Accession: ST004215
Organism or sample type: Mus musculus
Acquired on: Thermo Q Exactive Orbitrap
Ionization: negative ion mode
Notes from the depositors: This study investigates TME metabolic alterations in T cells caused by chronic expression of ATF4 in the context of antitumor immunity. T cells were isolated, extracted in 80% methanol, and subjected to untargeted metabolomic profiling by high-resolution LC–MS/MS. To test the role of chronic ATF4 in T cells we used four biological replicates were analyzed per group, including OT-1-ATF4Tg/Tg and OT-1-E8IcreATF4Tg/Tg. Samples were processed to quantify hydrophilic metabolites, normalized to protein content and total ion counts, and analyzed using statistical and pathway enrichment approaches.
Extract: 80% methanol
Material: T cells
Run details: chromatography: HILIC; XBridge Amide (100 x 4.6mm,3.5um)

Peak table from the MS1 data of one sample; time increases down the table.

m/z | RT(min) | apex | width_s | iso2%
179.0825 | 8.56 | 2.7e4 | 75 | -
133.0756 | 8.56 | 2.1e4 | 17 | -
92.0256 | 8.56 | 2.1e4 | 27 | -
362.1060 | 8.59 | 3.2e5 | 10 | -
89.0342 | 8.59 | 1.1e5 | 22 | -
419.1705 | 8.59 | 7.2e4 | 7 | -
335.0684 | 8.59 | 6.9e4 | 7 | -
123.9910 | 8.59 | 6.7e4 | 24 | -
123.8640 | 8.59 | 6.5e4 | 20 | -
200.1404 | 8.59 | 4.3e4 | 87 | -
128.0183 | 8.59 | 4.0e4 | 34 | -
400.0621 | 8.59 | 4.0e4 | 12 | -
181.0505 | 8.59 | 2.7e4 | 32 | -
116.0858 | 8.59 | 2.4e4 | 27 | -
117.0557 | 8.62 | 2.2e5 | 48 | -
139.0512 | 8.62 | 1.3e5 | 788 | -
123.9698 | 8.62 | 1.1e5 | 15 | -
124.0150 | 8.62 | 8.5e4 | 20 | -
129.0325 | 8.62 | 6.6e4 | 44 | -
200.1291 | 8.62 | 3.8e4 | 34 | -
112.0233 | 8.62 | 3.7e4 | 175 | -
195.1138 | 8.62 | 3.3e4 | 92 | -
303.0832 | 8.62 | 2.9e4 | 60 | -
132.0666 | 8.62 | 2.8e4 | 56 | -
119.0003 | 8.62 | 2.8e4 | 8 | -
124.0025 | 8.65 | 2.8e5 | 15 | -
124.0003 | 8.65 | 9.9e4 | 14 | -
325.0947 | 8.65 | 7.8e4 | 8 | -
89.1135 | 8.65 | 7.6e4 | 12 | -
317.1089 | 8.65 | 5.6e4 | 7 | -
156.9974 | 8.65 | 4.2e4 | 8 | -
229.0484 | 8.65 | 2.2e4 | 22 | -
124.0452 | 8.67 | 1.2e5 | 22 | -
307.0898 | 8.67 | 4.9e4 | 15 | -
558.9905 | 8.67 | 4.6e4 | 22 | -
131.0599 | 8.67 | 3.8e4 | 105 | -
449.9484 | 8.67 | 2.7e4 | 22 | -
195.0774 | 8.67 | 2.3e4 | 97 | -
127.0764 | 8.67 | 2.3e4 | 14 | -
499.0509 | 8.70 | 1.3e5 | 17 | -
116.0756 | 8.70 | 8.5e4 | 7 | -
288.9743 | 8.70 | 6.1e4 | 15 | -
162.0408 | 8.70 | 5.6e4 | 10 | -
198.0884 | 8.70 | 4.7e4 | 162 | -
223.9817 | 8.70 | 3.3e4 | 22 | -
208.0061 | 8.70 | 2.8e4 | 19 | -
308.0821 | 8.70 | 2.8e4 | 10 | -
76.0122 | 8.70 | 2.6e4 | 14 | -
173.1181 | 8.70 | 2.4e4 | 17 | -
286.9777 | 8.73 | 4.2e5 | 24 | -
221.9842 | 8.73 | 3.8e5 | 25 | -
125.0068 | 8.73 | 3.6e5 | 22 | -
124.0029 | 8.73 | 3.3e5 | 15 | -
124.0121 | 8.73 | 3.2e5 | 19 | 77
124.0111 | 8.73 | 2.8e5 | 22 | 87
271.0037 | 8.73 | 2.8e5 | 25 | -
79.9573 | 8.73 | 1.8e5 | 20 | -
123.9708 | 8.73 | 1.5e5 | 19 | -
125.0044 | 8.73 | 1.3e5 | 22 | -
124.0134 | 8.73 | 1.1e5 | 22 | -
124.0230 | 8.73 | 9.5e4 | 22 | -
537.0067 | 8.73 | 8.9e4 | 12 | -
374.0369 | 8.73 | 6.9e4 | 8 | -
624.0688 | 8.73 | 6.5e4 | 10 | -
292.0354 | 8.73 | 5.8e4 | 12 | -
173.0456 | 8.73 | 5.2e4 | 8 | -
521.0328 | 8.73 | 4.8e4 | 19 | -
411.9929 | 8.73 | 4.4e4 | 22 | -
272.9994 | 8.73 | 4.0e4 | 22 | -
574.9642 | 8.73 | 3.6e4 | 17 | -
203.0561 | 8.73 | 2.8e4 | 27 | -
662.0237 | 8.73 | 2.6e4 | 15 | -
170.0822 | 8.73 | 2.6e4 | 10 | -
206.0103 | 8.76 | 3.4e5 | 25 | -
124.0037 | 8.76 | 3.4e5 | 7 | -
124.1520 | 8.76 | 1.8e5 | 8 | -
123.8620 | 8.76 | 1.5e5 | 10 | -
114.0515 | 8.76 | 8.2e4 | 8 | -
269.2119 | 8.76 | 8.1e4 | 32 | -
130.1283 | 8.76 | 7.0e4 | 14 | -
123.9928 | 8.76 | 5.6e4 | 19 | -
175.0612 | 8.76 | 5.5e4 | 36 | -
124.0169 | 8.76 | 4.7e4 | 17 | -
232.0647 | 8.76 | 3.6e4 | 12 | -
182.0572 | 8.76 | 2.4e4 | 39 | -
89.1126 | 8.79 | 2.7e5 | 8 | -
130.0827 | 8.79 | 2.2e5 | 36 | -
130.2427 | 8.79 | 1.3e5 | 8 | -
89.0152 | 8.79 | 1.1e5 | 46 | -
124.0435 | 8.79 | 1.0e5 | 8 | -
114.0595 | 8.79 | 6.5e4 | 17 | -
371.1369 | 8.79 | 6.1e4 | 8 | -
89.0361 | 8.79 | 4.7e4 | 12 | -
138.0307 | 8.79 | 3.6e4 | 44 | -
243.0985 | 8.79 | 3.4e4 | 61 | -
87.0453 | 8.79 | 3.4e4 | 24 | -
190.0546 | 8.79 | 2.9e4 | 41 | -
162.9570 | 8.79 | 2.5e4 | 53 | -
168.0665 | 8.79 | 2.2e4 | 17 | -
245.0430 | 8.82 | 3.5e5 | 8 | -
